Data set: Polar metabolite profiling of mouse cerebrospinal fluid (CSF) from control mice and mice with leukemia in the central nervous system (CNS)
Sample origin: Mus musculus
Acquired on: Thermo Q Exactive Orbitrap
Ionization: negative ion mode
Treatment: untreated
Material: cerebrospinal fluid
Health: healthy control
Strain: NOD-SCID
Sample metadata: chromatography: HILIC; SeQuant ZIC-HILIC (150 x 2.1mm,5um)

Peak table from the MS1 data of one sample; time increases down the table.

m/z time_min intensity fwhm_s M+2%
154.051 10.92 5.3e5 10 -
151.994 10.92 5.1e5 13 -
497.059 10.92 5.0e5 11 -
509.059 10.92 4.7e5 5 -
177.067 10.92 4.4e5 6 -
278.052 10.92 4.2e5 13 -
321.027 10.95 2.7e6 23 -
385.042 10.95 1.7e6 21 -
146.010 10.95 1.0e6 10 -
249.042 10.95 9.4e5 8 -
160.062 10.95 5.2e5 6 -
291.083 10.97 4.6e5 8 -
105.023 10.98 2.4e6 16 -
277.037 10.98 1.3e6 8 -
198.004 10.98 1.3e6 13 -
149.009 10.98 9.2e5 10 -
146.994 10.98 7.1e5 10 -
76.012 10.98 6.1e5 19 -
335.062 10.98 5.8e5 11 -
335.007 10.98 5.2e5 8 -
125.036 10.98 4.6e5 19 -
96.977 10.98 4.3e5 8 -
156.030 10.98 4.3e5 14 -
272.041 10.99 4.3e5 15 -
537.054 10.99 4.2e5 14 -
361.090 11.00 2.3e6 12 -
426.982 11.00 1.9e6 11 -
527.070 11.00 9.3e5 16 -
392.986 11.00 8.1e5 10 -
407.009 11.00 6.8e5 14 -
392.991 11.00 6.0e5 6 -
244.046 11.00 5.8e5 14 -
168.030 11.00 5.3e5 13 -
406.032 11.02 1.4e6 8 -
407.028 11.03 5.0e6 15 6
335.073 11.03 1.5e6 14 -
616.996 11.03 8.5e5 13 -
295.010 11.03 6.8e5 10 -
422.787 11.03 5.6e5 22 -
166.054 11.03 5.2e5 8 -
90.028 11.03 5.0e5 6 -
333.019 11.03 4.5e5 6 -
134.988 11.06 3.3e6 10 -
135.048 11.06 1.2e6 11 -
161.026 11.06 8.1e5 43 -
536.959 11.06 6.4e5 11 -
404.084 11.06 4.6e5 8 -
262.057 11.06 4.6e5 5 -
313.066 11.06 4.6e5 6 -
647.007 11.08 3.7e6 14 -
378.037 11.08 3.5e6 31 -
307.048 11.08 3.2e6 27 -
261.025 11.08 2.5e6 12 -
135.023 11.08 2.2e6 14 -
534.970 11.08 2.0e6 19 -
207.004 11.08 2.0e6 13 -
207.024 11.08 1.9e6 6 -
135.044 11.08 1.1e6 11 -
457.995 11.08 1.0e6 23 -
437.006 11.08 9.1e5 16 -
135.014 11.08 8.4e5 16 -
427.031 11.08 4.6e5 22 -
438.983 11.10 4.1e6 14 -
422.993 11.10 2.9e6 29 -
281.052 11.11 1.4e6 17 -
423.078 11.11 1.1e6 21 -
422.976 11.11 7.1e5 25 -
452.983 11.11 5.4e5 11 -
357.047 11.11 4.6e5 8 -
437.019 11.13 4.9e6 16 -
602.988 11.13 6.6e5 6 -
459.000 11.13 6.0e5 18 -
135.037 11.13 3.8e6 22 -
134.988 11.13 2.9e6 13 -
306.083 11.13 6.8e5 6 -
194.046 11.13 5.8e5 8 -
355.016 11.13 5.3e5 6 -
713.505 11.13 5.2e5 10 -
130.051 11.13 5.2e5 11 -
334.078 11.13 4.5e5 11 -
423.047 11.15 3.1e6 27 -
423.061 11.15 1.2e6 29 -
439.986 11.15 8.9e5 13 -
306.052 11.15 8.6e5 16 -
135.072 11.16 2.8e6 21 -
135.039 11.16 1.9e6 19 -
295.067 11.16 9.8e5 16 -
278.057 11.16 7.2e5 5 -
241.036 11.16 5.3e5 5 -
118.015 11.16 5.0e5 16 -
362.084 11.16 4.9e5 6 -
423.053 11.19 3.7e6 29 -
279.036 11.19 1.6e6 11 -
422.985 11.19 8.9e5 29 -
312.094 11.19 6.4e5 6 -
266.052 11.19 6.1e5 7 -
112.040 11.19 5.7e5 8 -
264.073 11.19 4.8e5 10 -
176.020 11.21 3.4e6 14 -
279.053 11.21 3.2e6 28 -
197.009 11.21 2.7e6 19 -
171.030 11.21 2.2e6 21 -
207.006 11.21 1.7e6 8 -
229.035 11.21 1.3e6 19 -
363.069 11.21 1.1e6 10 -
333.047 11.21 6.9e5 14 -
310.989 11.21 6.0e5 35 -
132.030 11.21 5.7e5 19 -
392.028 11.21 5.2e5 21 -
394.031 11.21 4.4e5 5 -
104.035 11.24 3.6e6 13 -
89.006 11.24 1.4e6 19 -
255.015 11.24 1.3e6 13 -
315.036 11.24 9.7e5 13 -
321.001 11.24 9.4e5 40 -
105.758 11.24 8.5e5 32 -
422.793 11.24 6.8e5 30 -
401.037 11.24 6.2e5 8 -
192.052 11.24 5.5e5 14 -
156.030 11.24 5.1e5 11 -
259.046 11.24 4.6e5 16 -
206.934 11.24 4.3e5 6 -
162.041 11.24 4.2e5 11 -
423.000 11.26 1.5e6 30 -
245.039 11.27 1.5e6 386 -
332.063 11.27 8.1e5 13 -
215.020 11.27 7.7e5 30 -
289.116 11.27 7.3e5 8 -
253.035 11.27 6.7e5 7 -
208.046 11.27 5.7e5 8 -
160.062 11.27 5.1e5 8 -
365.074 11.27 5.0e5 8 -
185.004 11.27 4.9e5 19 -
172.025 11.27 4.7e5 19 -
248.041 11.27 4.3e5 5 -
135.025 11.29 5.4e6 13 -
265.057 11.29 7.0e5 11 -
325.021 11.29 5.4e5 16 -
257.030 11.29 5.1e5 13 -
228.984 11.29 4.7e5 6 -
163.051 11.29 4.3e5 58 -
309.047 11.32 3.8e6 16 -
228.997 11.32 3.4e6 4 -
335.073 11.32 3.2e6 12 7
602.988 11.32 2.8e6 4 -
157.012 11.32 2.4e6 19 -
350.042 11.32 2.2e6 21 -
259.985 11.32 2.2e6 4 -
364.991 11.32 1.7e6 3 -
350.976 11.32 1.5e6 4 -
381.049 11.32 9.7e5 4 -
426.937 11.32 8.0e5 6 -
271.046 11.32 6.8e5 6 -
423.254 11.32 6.7e5 18 -
407.008 11.32 6.3e5 4 -
423.070 11.32 5.8e5 27 -
287.041 11.32 5.5e5 8 -
112.040 11.32 5.5e5 8 -
203.020 11.32 5.1e5 13 -
366.970 11.32 5.1e5 4 -
164.035 11.32 5.0e5 6 -
110.991 11.32 5.0e5 6 -
125.036 11.32 4.6e5 21 -
166.051 11.32 4.5e5 50 -
170.994 11.32 4.2e5 6 -
251.041 11.32 4.2e5 20 -
261.949 11.34 1.8e6 14 -
465.034 11.34 1.6e6 12 -
291.084 11.34 5.0e5 13 -
153.990 11.35 5.5e5 8 -
367.053 11.35 5.1e5 10 -
464.037 11.35 5.1e5 11 -
114.020 11.35 4.6e5 10 -
543.095 11.35 4.2e5 13 -
249.025 11.37 3.6e6 13 -
267.036 11.37 2.0e6 13 -
163.061 11.37 6.2e5 35 -
363.058 11.37 5.7e5 13 -
239.004 11.40 5.5e5 21 -
338.966 11.40 5.0e5 13 -
199.025 11.40 4.5e5 11 -
317.015 11.43 1.8e6 13 -
375.058 11.43 1.1e6 10 -
245.030 11.43 9.4e5 22 -
303.084 11.43 8.0e5 10 -
205.035 11.43 7.1e5 11 -
483.043 11.43 6.7e5 13 -
201.052 11.43 6.3e5 14 -
259.022 11.43 6.2e5 11 -
169.014 11.43 5.0e5 8 -
204.999 11.43 4.4e5 14 -
135.012 11.43 4.2e5 10 -
341.073 11.45 4.1e6 11 5
221.030 11.45 1.7e6 9 -
184.986 11.45 8.8e5 14 -
337.048 11.45 8.8e5 10 -
201.041 11.45 6.7e5 32 -
557.082 11.45 6.6e5 10 -
297.883 11.45 4.4e5 5 -
241.012 11.48 5.1e5 8 -
